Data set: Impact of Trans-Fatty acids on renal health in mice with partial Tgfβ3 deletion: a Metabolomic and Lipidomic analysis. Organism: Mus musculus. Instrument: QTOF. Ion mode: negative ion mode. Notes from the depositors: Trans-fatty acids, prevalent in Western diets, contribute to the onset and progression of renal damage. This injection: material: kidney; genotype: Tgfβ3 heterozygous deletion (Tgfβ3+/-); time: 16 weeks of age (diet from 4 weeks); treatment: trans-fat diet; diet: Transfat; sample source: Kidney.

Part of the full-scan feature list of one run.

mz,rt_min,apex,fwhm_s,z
324.885,21.83,1.1e3,17,-
256.934,21.83,9.3e2,5,-
180.914,21.85,1.4e3,37,-
118.980,21.86,1.2e3,32,-
1273.208,21.86,9.8e2,146,-
224.996,21.86,9.3e2,14,-
1090.937,21.88,1.1e3,660,-
146.960,21.90,1.9e3,10,-
116.986,21.90,1.6e3,58,-
128.933,21.90,1.2e3,213,-
94.922,21.90,1.0e3,27,-
644.850,21.90,1.0e3,182,-
1275.204,21.90,8.9e2,76,-
182.898,21.90,8.4e2,10,-
596.005,21.95,9.5e2,37,-
1191.161,21.95,8.3e2,11,-
114.949,21.98,9.8e2,42,-
327.184,21.98,8.4e2,27,-
588.963,22.00,1.2e3,61,-
330.898,22.00,1.1e3,105,-
264.999,22.00,1.0e3,13,-
165.938,22.00,9.9e2,40,-
162.839,22.00,9.3e2,31,-
1263.183,22.00,9.1e2,115,-
160.977,22.01,2.3e3,19,-
297.900,22.01,9.5e2,68,-
1274.205,22.03,1.1e3,140,-
1138.920,22.03,9.4e2,202,-
308.980,22.03,9.2e2,11,-
165.979,22.08,8.8e2,4,-
310.962,22.08,8.8e2,14,-
1024.939,22.10,8.8e2,35,-
712.836,22.10,8.7e2,79,-
116.986,22.11,1.4e3,24,-
180.900,22.13,1.4e3,18,-
134.988,22.15,1.0e3,37,-
122.932,22.15,9.5e2,32,-
375.844,22.15,8.5e2,21,-
129.937,22.16,1.3e3,105,-
1272.207,22.16,9.5e2,129,-
94.918,22.16,8.9e2,10,-
224.997,22.16,8.8e2,12,-
160.989,22.18,2.6e3,19,-
217.861,22.18,1.8e3,160,-
99.945,22.18,1.8e3,12,-
134.960,22.18,9.7e2,7,-
297.900,22.18,9.1e2,6,-
439.888,22.20,1.0e3,44,-
1262.184,22.20,9.6e2,132,-
151.895,22.21,9.9e2,19,-
604.981,22.21,9.4e2,123,-
152.901,22.21,8.8e2,19,-
734.826,22.21,8.5e2,6,-
324.885,22.25,1.2e3,10,-
308.978,22.25,9.9e2,9,-
892.949,22.25,9.6e2,62,-
388.873,22.25,9.1e2,84,-
229.916,22.26,8.8e2,7,-
460.985,22.28,1.2e3,135,-
180.900,22.28,1.2e3,4,-
154.993,22.30,1.6e3,97,-
322.887,22.33,8.4e2,6,-
510.981,22.35,1.3e3,165,-
325.906,22.35,1.1e3,97,-
95.952,22.35,9.5e2,15,-
926.950,22.35,8.4e2,9,-
310.992,22.38,9.9e2,57,-
217.952,22.38,8.8e2,6,-
99.945,22.40,1.3e3,5,-
796.740,22.40,1.2e3,17,-
170.988,22.41,2.1e3,83,-
104.996,22.43,1.3e3,114,-
146.987,22.43,8.7e2,10,-
118.980,22.45,1.1e3,13,-
254.986,22.46,1.6e3,103,-
324.887,22.46,9.2e2,31,-
120.991,22.46,8.5e2,18,-
746.963,22.48,1.4e3,214,-
224.996,22.48,1.2e3,27,-
236.977,22.48,9.5e2,40,-
219.967,22.48,9.2e2,29,-
254.931,22.50,1.3e3,12,-
188.948,22.51,1.1e3,16,-
728.959,22.51,1.1e3,205,-
828.952,22.51,9.2e2,73,-
654.979,22.53,1.1e3,197,-
198.940,22.55,1.3e3,132,-
546.979,22.55,9.5e2,69,-
410.987,22.55,9.2e2,61,-
360.989,22.55,9.2e2,34,-
94.995,22.56,1.8e3,104,-
174.997,22.56,1.3e3,145,-
375.844,22.56,8.6e2,9,-
274.992,22.58,1.1e3,13,-
806.979,22.58,9.6e2,7,-
114.949,22.58,9.1e2,13,-
890.950,22.60,1.8e3,245,-
474.979,22.60,1.4e3,151,-
116.986,22.60,1.1e3,12,-
260.997,22.60,1.0e3,27,-
272.960,22.60,8.7e2,26,-
424.983,22.61,1.4e3,281,-
696.968,22.61,1.3e3,189,-
340.984,22.61,1.1e3,88,-
257.920,22.61,1.1e3,49,-
270.980,22.63,1.5e3,100,-
388.874,22.63,8.5e2,10,-
188.947,22.65,1.2e3,82,-
147.941,22.65,8.4e2,14,-
208.984,22.66,1.9e3,175,-
840.954,22.66,1.8e3,196,-
99.945,22.66,1.4e3,19,-
610.974,22.66,1.3e3,166,-
308.906,22.66,8.6e2,12,-
160.989,22.68,2.4e3,27,-
490.976,22.68,8.6e2,21,-
181.992,22.70,1.6e3,175,-
117.935,22.70,1.0e3,8,-
540.973,22.70,9.9e2,53,-
796.960,22.71,1.5e3,544,-
412.976,22.71,1.3e3,81,-
646.971,22.71,1.1e3,183,-
204.956,22.71,1.1e3,9,-
596.976,22.71,1.0e3,108,-
176.909,22.71,9.0e2,26,-
606.967,22.71,9.0e2,48,-
322.894,22.73,9.1e2,14,-
204.941,22.75,1.6e3,103,-
186.981,22.75,1.2e3,67,-
152.901,22.75,1.1e3,86,-
526.976,22.75,1.0e3,111,-
308.980,22.75,1.0e3,72,-
254.930,22.75,9.8e2,10,-
131.969,22.75,9.6e2,15,-
996.946,22.75,9.0e2,58,-
219.951,22.75,8.4e2,8,-
560.978,22.76,1.6e3,118,-
706.960,22.76,1.3e3,170,-
290.986,22.76,1.1e3,17,-
760.964,22.76,9.1e2,48,-
662.956,22.78,2.8e3,157,-
160.976,22.78,1.9e3,5,-
93.035,22.78,1.5e3,120,-
660.971,22.78,1.2e3,149,-
1062.924,22.78,9.7e2,111,-
203.941,22.78,9.2e2,4,-
122.933,22.78,8.5e2,27,-
612.960,22.80,2.9e3,114,-
794.621,22.80,2.6e3,11,1
712.953,22.80,2.6e3,359,-
562.963,22.80,2.3e3,120,-
812.943,22.80,2.3e3,133,-
524.973,22.80,1.7e3,504,-
304.983,22.80,1.4e3,90,-
710.967,22.80,1.1e3,124,-
792.956,22.80,1.0e3,99,-
322.977,22.80,1.0e3,98,-
906.949,22.80,8.9e2,33,-
374.986,22.81,1.3e3,79,-
354.980,22.81,1.2e3,125,-
640.967,22.81,1.2e3,216,-
145.897,22.81,1.1e3,11,-
162.839,22.81,8.5e2,4,-
626.970,22.83,1.6e3,87,-
372.974,22.83,1.4e3,155,-
404.979,22.83,1.2e3,122,-
318.980,22.83,1.0e3,140,-
412.980,22.83,9.8e2,11,-
343.983,22.83,9.4e2,51,-
308.977,22.83,8.9e2,7,-
550.973,22.85,2.7e3,189,-
94.981,22.85,1.6e3,87,-
574.969,22.85,1.5e3,198,-
578.968,22.85,1.4e3,169,-
576.973,22.85,1.4e3,112,-
188.933,22.85,8.8e2,13,-
772.949,22.86,1.8e3,558,-
674.958,22.86,1.6e3,191,-
204.956,22.86,1.1e3,15,-
500.976,22.88,1.7e3,143,-
256.893,22.88,1.0e3,31,-
218.985,22.90,2.5e3,672,-
512.968,22.90,2.3e3,116,-
462.970,22.90,1.8e3,104,-
129.937,22.90,1.2e3,64,-
257.918,22.90,9.4e2,8,-
762.948,22.91,2.5e3,325,-
624.963,22.91,1.4e3,143,-
148.953,22.91,1.2e3,17,-
628.964,22.91,1.2e3,491,-
532.978,22.91,9.6e2,20,-
341.109,22.93,1.6e3,300,-
450.978,22.93,1.2e3,52,-
324.991,22.93,1.2e3,92,-
224.996,22.93,9.8e2,6,-
690.964,22.95,1.4e3,162,-
114.949,22.95,9.6e2,16,-
702.964,22.95,8.8e2,8,-
595.966,22.96,2.9e3,195,-
172.991,22.96,2.7e3,66,-
186.934,22.96,1.9e3,724,-
572.962,22.96,1.7e3,161,-
134.988,22.96,1.1e3,14,-
344.979,22.98,2.4e3,109,-
478.974,22.98,1.7e3,157,-
378.981,23.00,2.7e3,159,-
428.977,23.00,2.2e3,156,-
790.957,23.00,1.6e3,174,-
118.980,23.00,1.3e3,16,-
375.844,23.00,8.9e2,39,-
490.974,23.01,9.6e2,12,-
1024.937,23.01,9.2e2,53,-
804.971,23.03,1.7e3,170,-
678.962,23.03,1.2e3,505,-
704.976,23.03,1.1e3,500,-
257.918,23.03,9.6e2,10,-
672.955,23.05,1.7e3,225,-
228.964,23.05,9.7e2,13,-
1165.986,23.05,8.9e2,80,-
990.943,23.06,1.6e3,649,-
754.974,23.06,1.4e3,230,-
143.937,23.06,1.3e3,46,-
740.961,23.08,1.7e3,145,-
264.999,23.08,1.4e3,88,-
590.970,23.08,1.1e3,153,-
138.907,23.08,1.0e3,19,-
522.966,23.10,1.7e3,139,-
622.958,23.11,1.6e3,217,-
472.968,23.11,1.6e3,134,-
1140.933,23.11,9.9e2,206,-
290.935,23.11,9.0e2,22,-
136.863,23.11,8.5e2,14,-
122.932,23.13,9.4e2,15,-
131.996,23.15,1.6e3,124,-
778.956,23.15,1.0e3,168,-
147.940,23.15,8.5e2,24,-
202.940,23.16,1.5e3,99,-
200.986,23.16,1.3e3,79,-
872.942,23.18,1.7e3,536,-
439.890,23.20,1.0e3,33,-
236.929,23.21,9.3e2,42,-
163.978,23.21,8.5e2,17,-
940.947,23.23,1.7e3,358,-
780.748,23.23,8.5e2,8,-
296.990,23.25,1.5e3,116,-
94.920,23.25,8.6e2,24,-
1138.921,23.26,9.7e2,124,-
258.981,23.28,2.1e3,163,-
116.986,23.28,1.4e3,53,-
606.038,23.28,1.1e3,21,-
942.944,23.28,9.0e2,63,-
178.977,23.31,8.6e2,12,-
656.964,23.33,1.1e3,129,-
257.920,23.35,1.3e3,45,-
203.955,23.35,1.0e3,9,-
370.002,23.35,9.6e2,28,-
802.958,23.35,9.1e2,91,-
254.933,23.36,1.4e3,27,-
138.907,23.36,1.0e3,17,-
207.920,23.36,9.0e2,9,-
204.942,23.40,1.7e3,21,-
806.971,23.40,1.2e3,188,-
299.934,23.40,1.2e3,52,-
137.899,23.40,9.9e2,10,-
227.968,23.40,8.8e2,33,-
322.890,23.41,1.1e3,36,-
488.830,23.41,9.9e2,136,-
144.923,23.41,8.6e2,22,-
178.951,23.43,1.2e3,148,-
147.010,23.43,8.4e2,5,-
146.987,23.45,8.9e2,11,-
254.932,23.46,1.3e3,25,-
422.971,23.48,1.7e3,115,-
473.290,23.48,8.5e2,8,-
385.981,23.50,1.0e3,69,-
1074.929,23.50,9.5e2,290,-
144.943,23.51,1.2e3,163,-
507.875,23.51,8.6e2,22,-
129.937,23.53,1.1e3,74,-
147.011,23.55,9.4e2,18,-
222.950,23.58,1.0e3,36,-
178.977,23.60,1.0e3,13,-
104.957,23.60,9.8e2,61,-
99.945,23.63,1.3e3,27,-
219.966,23.63,8.6e2,56,-
290.938,23.65,9.9e2,6,-
165.939,23.65,8.8e2,13,-
412.976,23.66,9.3e2,26,-
308.907,23.70,1.0e3,10,-
375.844,23.70,8.7e2,36,-
160.989,23.73,2.9e3,76,-
257.919,23.75,1.4e3,231,-
176.909,23.75,1.1e3,59,-
270.980,23.76,9.3e2,26,-
151.897,23.76,8.6e2,12,-
566.904,23.76,8.5e2,7,-
120.991,23.78,8.9e2,13,-
262.913,23.78,8.4e2,16,-
294.987,23.80,1.5e3,44,-
99.945,23.80,1.4e3,15,-
188.944,23.80,1.2e3,9,-
114.949,23.80,8.7e2,28,-
95.953,23.83,1.5e3,51,-
308.980,23.83,8.8e2,11,-
104.996,23.83,8.4e2,15,-
325.906,23.85,1.1e3,132,-
204.956,23.86,9.2e2,9,-
828.952,23.86,8.5e2,13,-
374.987,23.86,8.4e2,19,-
219.951,23.90,8.4e2,8,-
180.908,23.91,1.5e3,30,-
138.907,23.91,1.2e3,27,-
324.888,23.91,1.1e3,20,-
238.934,23.91,9.0e2,17,-
299.932,23.93,9.9e2,7,-
1144.925,23.96,2.7e3,220,-
130.944,23.96,2.3e3,727,-
163.926,23.96,1.1e3,207,-
322.894,23.96,9.2e2,18,-
180.900,23.98,1.5e3,26,-
180.914,23.98,1.3e3,13,-
204.942,24.00,1.9e3,35,-
203.945,24.00,9.2e2,4,-
720.959,24.00,8.7e2,12,-
236.929,24.00,8.4e2,11,-
270.980,24.01,8.7e2,8,-
118.980,24.03,1.2e3,100,-
272.959,24.03,8.6e2,22,-
162.839,24.05,1.0e3,28,-
254.934,24.06,1.3e3,8,-
172.868,24.08,1.1e3,31,-
139.891,24.08,9.6e2,41,-
191.931,24.08,9.5e2,8,-
170.871,24.08,8.4e2,22,-
180.907,24.10,1.4e3,7,-
151.896,24.10,1.0e3,36,-
507.874,24.10,8.8e2,19,-
188.946,24.11,1.1e3,13,-
203.940,24.11,9.2e2,17,-
322.892,24.13,1.1e3,36,-
134.960,24.13,9.4e2,42,-
1051.942,24.13,8.6e2,76,-
160.976,24.15,2.5e3,76,-
308.909,24.16,1.1e3,87,-
254.931,24.18,1.2e3,39,-
200.940,24.20,1.0e3,76,-
180.901,24.23,2.2e3,16,-
371.901,24.23,1.0e3,88,-
180.914,24.25,1.3e3,14,-
430.928,24.25,9.6e2,34,-
219.966,24.25,8.3e2,6,-
99.945,24.26,1.3e3,9,-
576.974,24.26,1.0e3,26,-
272.961,24.26,8.9e2,11,-
412.973,24.26,8.5e2,13,-
152.901,24.28,9.6e2,47,-
217.952,24.28,9.0e2,29,-
225.898,24.28,8.5e2,32,-
188.947,24.30,1.2e3,30,-
147.940,24.30,1.1e3,101,-
296.990,24.30,1.1e3,78,-
174.996,24.30,8.7e2,25,-
204.941,24.31,2.2e3,19,-
206.942,24.31,1.2e3,425,-
324.883,24.31,1.1e3,17,-
160.988,24.33,2.6e3,10,-
160.977,24.35,2.4e3,10,-
734.825,24.36,1.1e3,137,-
260.916,24.36,9.1e2,15,-
170.871,24.36,8.9e2,5,-
424.911,24.36,8.8e2,30,-
254.932,24.38,1.2e3,38,-
204.955,24.38,1.2e3,9,-
203.941,24.38,1.2e3,70,-
395.902,24.40,9.6e2,16,-
385.980,24.41,1.0e3,10,-
57.962,24.43,1.2e3,296,-
131.969,24.43,1.1e3,158,-
299.934,24.43,9.9e2,32,-
1122.926,24.43,9.2e2,19,-
297.901,24.45,9.0e2,21,-
254.929,24.48,1.1e3,43,-
1145.928,24.50,9.0e2,97,-
728.810,24.51,1.0e3,170,-
354.979,24.51,9.4e2,36,-
188.933,24.51,9.4e2,9,-
327.184,24.51,8.6e2,36,-
142.896,24.53,1.4e3,137,-
270.979,24.53,1.0e3,24,-
1072.928,24.53,8.5e2,113,-
240.063,24.53,8.5e2,31,-
269.131,24.55,1.3e3,50,-
660.969,24.55,9.1e2,51,-
802.812,24.56,8.7e2,72,-
160.985,24.61,2.6e3,15,-
157.931,24.61,9.4e2,5,-
180.900,24.63,1.9e3,45,-
89.025,24.65,9.6e2,19,-
95.953,24.66,9.1e2,24,-
180.914,24.68,1.4e3,32,-
